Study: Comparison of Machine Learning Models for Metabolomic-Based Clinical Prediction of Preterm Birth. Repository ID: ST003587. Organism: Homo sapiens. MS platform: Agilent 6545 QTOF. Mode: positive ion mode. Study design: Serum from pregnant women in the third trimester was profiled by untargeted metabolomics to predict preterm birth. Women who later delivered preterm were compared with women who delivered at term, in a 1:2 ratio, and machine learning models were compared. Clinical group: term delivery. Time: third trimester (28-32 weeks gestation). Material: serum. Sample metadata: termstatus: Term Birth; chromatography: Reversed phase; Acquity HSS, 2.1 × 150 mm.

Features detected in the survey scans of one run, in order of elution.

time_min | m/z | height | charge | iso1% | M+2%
6.90 | 389.213 | 1.6e3 | 1 | 23 | -
6.90 | 301.197 | 8.9e2 | - | - | -
6.90 | 411.227 | 8.9e2 | - | - | -
6.90 | 492.791 | 7.5e2 | - | - | -
6.90 | 264.158 | 6.3e2 | - | - | -
6.91 | 337.124 | 1.0e3 | - | - | -
6.91 | 373.218 | 6.3e2 | - | - | -
6.91 | 507.312 | 5.7e2 | - | - | -
6.91 | 514.302 | 1.2e3 | 2 | 53 | -
6.91 | 263.161 | 1.1e3 | - | - | -
6.91 | 295.069 | 7.3e2 | - | - | -
6.91 | 293.171 | 6.3e2 | - | - | -
6.91 | 473.234 | 6.1e2 | - | - | -
6.91 | 323.146 | 6.1e2 | - | - | -
6.91 | 355.171 | 5.4e2 | - | - | -
6.92 | 195.137 | 1.1e3 | - | - | -
6.92 | 202.120 | 5.7e2 | - | - | -
6.92 | 125.096 | 2.5e3 | - | - | -
6.92 | 203.127 | 1.4e3 | - | - | -
6.93 | 222.101 | 3.6e3 | 2 | 21 | -
6.93 | 157.122 | 2.1e3 | - | - | -
6.93 | 132.549 | 2.0e3 | - | - | -
6.93 | 282.100 | 1.5e3 | - | - | -
6.93 | 142.056 | 1.5e3 | - | - | -
6.93 | 112.036 | 1.2e3 | - | - | -
6.93 | 302.043 | 1.1e3 | - | - | -
6.93 | 287.080 | 9.6e2 | - | - | -
6.93 | 298.073 | 6.7e2 | - | - | -
6.93 | 167.065 | 6.1e2 | - | - | -
6.93 | 332.068 | 5.4e2 | - | - | -
6.93 | 536.816 | 5.3e2 | - | - | -
6.93 | 230.174 | 5.3e2 | - | - | -
6.93 | 443.193 | 2.1e3 | 1 | 20 | -
6.93 | 153.091 | 1.2e3 | - | - | -
6.93 | 271.151 | 9.9e2 | - | - | -
6.93 | 212.020 | 7.0e2 | - | - | -
6.93 | 198.185 | 6.7e2 | - | - | -
6.93 | 465.175 | 5.3e2 | - | - | -
6.93 | 471.192 | 5.2e2 | - | - | -
6.93 | 367.171 | 5.0e2 | - | - | -
6.94 | 135.080 | 1.4e3 | - | - | -
6.94 | 326.051 | 6.8e2 | - | - | -
6.94 | 309.061 | 5.0e2 | - | - | -
6.95 | 209.117 | 2.8e3 | - | - | -
6.95 | 439.191 | 1.0e3 | - | - | -
6.95 | 107.086 | 8.9e2 | - | - | -
6.95 | 223.094 | 1.6e3 | 1 | 19 | -
6.95 | 433.239 | 1.3e3 | - | - | -
6.95 | 241.119 | 9.2e2 | - | - | -
6.96 | 251.161 | 1.9e3 | - | - | -
6.96 | 423.197 | 1.8e3 | 1 | 23 | -
6.96 | 158.154 | 7.8e2 | - | - | -
6.97 | 536.315 | 8.1e2 | - | - | -
6.97 | 455.252 | 7.3e2 | - | - | -
6.97 | 217.047 | 1.2e3 | - | - | -
6.97 | 277.133 | 6.0e2 | - | - | -
6.98 | 279.038 | 1.7e3 | - | - | -
6.98 | 163.039 | 1.3e3 | - | - | -
6.98 | 558.328 | 5.6e2 | 2 | 60 | -
6.98 | 355.207 | 5.0e2 | - | - | -
7.00 | 367.135 | 6.4e2 | - | - | -
7.00 | 337.160 | 1.4e3 | - | - | -
7.01 | 265.104 | 2.7e3 | 1 | 15 | -
7.01 | 477.265 | 7.3e2 | - | - | -
7.02 | 237.109 | 1.3e3 | - | - | -
7.02 | 343.090 | 5.3e2 | - | - | -
7.03 | 295.114 | 1.7e3 | - | - | -
7.03 | 169.086 | 5.0e2 | - | - | -
7.03 | 186.956 | 9.2e2 | - | - | -
7.04 | 186.148 | 2.0e3 | - | - | -
7.04 | 173.165 | 6.1e2 | - | - | -
7.05 | 194.122 | 5.6e2 | - | - | -
7.05 | 337.197 | 5.2e2 | - | - | -
7.05 | 535.343 | 2.1e3 | 1 | 27 | -
7.05 | 265.140 | 1.1e3 | - | - | -
7.06 | 233.114 | 1.7e3 | - | - | -
7.06 | 447.291 | 7.4e2 | - | - | -
7.06 | 491.317 | 1.3e3 | 1 | 28 | -
7.06 | 483.254 | 6.8e2 | - | - | -
7.07 | 236.161 | 2.0e3 | 1 | 16 | -
7.07 | 292.151 | 2.0e3 | - | - | -
7.07 | 119.086 | 7.7e2 | - | - | -
7.07 | 292.189 | 5.5e2 | - | - | -
7.08 | 151.075 | 7.1e2 | - | - | -
7.08 | 276.053 | 5.0e2 | - | - | -
7.08 | 421.181 | 2.1e3 | 1 | 22 | -
7.08 | 223.130 | 8.8e2 | - | - | -
7.08 | 230.048 | 7.3e2 | - | - | -
7.08 | 235.027 | 7.0e2 | - | - | -
7.09 | 579.369 | 3.2e3 | 1 | 26 | -
7.09 | 221.114 | 1.8e3 | - | - | -
7.09 | 189.022 | 1.1e3 | - | - | -
7.09 | 291.018 | 5.3e2 | - | - | -
7.09 | 345.205 | 5.2e2 | - | - | -
7.09 | 253.104 | 1.1e3 | - | - | -
7.09 | 133.065 | 9.0e2 | - | - | -
7.09 | 291.119 | 8.4e2 | - | - | -
7.10 | 279.156 | 3.3e3 | 1 | 15 | -
7.10 | 274.236 | 2.2e3 | 1 | 19 | -
7.10 | 91.007 | 5.9e2 | - | - | -
7.10 | 211.093 | 5.7e2 | - | - | -
7.11 | 315.177 | 2.2e3 | 1 | 19 | -
7.11 | 263.161 | 5.1e2 | - | - | -
7.11 | 285.130 | 1.7e3 | - | - | -
7.11 | 378.240 | 5.8e2 | - | - | -
7.12 | 711.448 | 2.7e3 | - | - | -
7.12 | 367.218 | 2.5e3 | 1 | 12 | -
7.12 | 407.202 | 9.0e2 | - | - | -
7.13 | 668.425 | 1.1e3 | - | - | -
7.13 | 327.176 | 8.0e2 | - | - | -
7.13 | 756.477 | 6.0e2 | - | - | -
7.13 | 585.269 | 5.9e2 | - | - | -
7.14 | 712.451 | 9.3e2 | - | - | -
7.14 | 389.232 | 3.6e3 | 2 | 36 | -
7.14 | 341.192 | 3.1e3 | 1 | 20 | -
7.14 | 367.720 | 9.7e2 | 2 | 32 | -
7.15 | 400.253 | 6.8e2 | - | - | -
7.16 | 309.129 | 1.3e3 | - | - | -
7.16 | 422.266 | 7.5e2 | 2 | 48 | -
7.16 | 142.041 | 6.4e2 | - | - | -
7.17 | 755.474 | 1.8e3 | - | - | -
7.17 | 799.500 | 1.1e3 | 1 | 36 | -
7.17 | 145.065 | 1.0e3 | - | - | -
7.17 | 282.148 | 6.2e2 | - | - | -
7.17 | 117.069 | 5.7e2 | - | - | -
7.17 | 412.247 | 5.0e2 | - | - | -
7.17 | 163.075 | 2.5e3 | 1 | 11 | -
7.17 | 433.759 | 2.0e3 | 2 | 29 | -
7.17 | 209.115 | 1.9e3 | - | - | -
7.17 | 295.069 | 9.6e2 | - | - | -
7.17 | 444.280 | 7.7e2 | - | - | -
7.17 | 430.780 | 6.5e2 | - | - | -
7.18 | 455.271 | 3.6e3 | 1 | 13 | -
7.18 | 537.301 | 7.6e2 | - | - | -
7.18 | 205.120 | 7.1e2 | - | - | -
7.18 | 452.793 | 6.7e2 | - | - | -
7.18 | 286.957 | 5.9e2 | - | - | -
7.18 | 408.767 | 5.9e2 | - | - | -
7.18 | 381.187 | 2.8e3 | 1 | 15 | -
7.18 | 239.163 | 1.4e3 | - | - | -
7.18 | 609.290 | 6.6e2 | - | - | -
7.18 | 284.959 | 6.6e2 | - | - | -
7.18 | 221.153 | 5.1e2 | - | - | -
7.19 | 587.308 | 3.2e3 | 1 | 23 | -
7.19 | 320.182 | 2.0e3 | 1 | 24 | -
7.19 | 171.102 | 1.3e3 | - | - | -
7.19 | 328.095 | 1.1e3 | - | - | -
7.19 | 398.108 | 8.3e2 | - | - | -
7.19 | 292.211 | 6.6e2 | - | - | -
7.19 | 843.526 | 6.4e2 | - | - | -
7.19 | 381.118 | 6.1e2 | - | - | -
7.19 | 615.306 | 5.6e2 | - | - | -
7.19 | 393.187 | 5.4e2 | - | - | -
7.19 | 227.058 | 3.2e3 | 1 | 9 | -
7.19 | 301.197 | 2.6e3 | 1 | 17 | -
7.19 | 359.136 | 2.4e3 | 1 | 14 | -
7.19 | 477.785 | 1.5e3 | 2 | 29 | -
7.19 | 376.126 | 9.3e2 | - | - | -
7.19 | 185.569 | 7.1e2 | - | - | -
7.19 | 404.125 | 7.1e2 | - | - | -
7.19 | 169.594 | 6.8e2 | - | - | -
7.19 | 369.122 | 6.6e2 | - | - | -
7.19 | 203.093 | 5.4e2 | - | - | -
7.20 | 382.143 | 1.7e3 | 1 | 18 | -
7.20 | 455.772 | 1.5e3 | - | - | -
7.20 | 158.153 | 1.0e3 | - | - | -
7.20 | 329.102 | 1.0e3 | - | - | -
7.20 | 125.096 | 1.0e3 | - | - | -
7.20 | 474.806 | 5.7e2 | - | - | -
7.21 | 373.218 | 8.0e2 | - | - | -
7.22 | 499.297 | 2.6e3 | 2 | 45 | -
7.22 | 521.310 | 2.1e3 | 2 | 48 | -
7.22 | 421.181 | 1.2e3 | - | - | -
7.22 | 535.285 | 5.9e2 | - | - | -
7.22 | 477.285 | 2.8e3 | - | - | -
7.22 | 543.323 | 1.4e3 | - | - | -
7.22 | 324.213 | 8.6e2 | - | - | -
7.22 | 285.166 | 5.6e2 | - | - | -
7.23 | 496.819 | 5.0e2 | - | - | -
7.23 | 466.312 | 8.4e2 | - | - | -
7.23 | 353.192 | 6.0e2 | - | - | -
7.24 | 488.301 | 9.6e2 | 2 | 33 | -
7.24 | 543.824 | 7.7e2 | - | - | -
7.24 | 466.293 | 5.9e2 | - | - | -
7.25 | 313.161 | 8.8e2 | - | - | -
7.25 | 531.282 | 7.8e2 | - | - | -
7.25 | 266.145 | 3.4e3 | 2 | 29 | -
7.25 | 339.176 | 2.3e3 | 1 | 19 | -
7.25 | 109.101 | 9.3e2 | - | - | -
7.25 | 346.226 | 9.1e2 | - | - | -
7.25 | 587.349 | 8.1e2 | 2 | 55 | -
7.25 | 291.155 | 6.5e2 | - | - | -
7.25 | 565.837 | 6.4e2 | - | - | -
7.25 | 217.120 | 6.1e2 | - | - | -
7.26 | 127.112 | 3.3e3 | 1 | 10 | -
7.26 | 309.166 | 2.6e3 | 1 | 15 | -
7.26 | 188.000 | 1.5e3 | - | - | -
7.26 | 565.345 | 1.1e3 | - | - | -
7.26 | 490.220 | 9.9e2 | 1 | 30 | -
7.26 | 375.220 | 8.8e2 | - | - | -
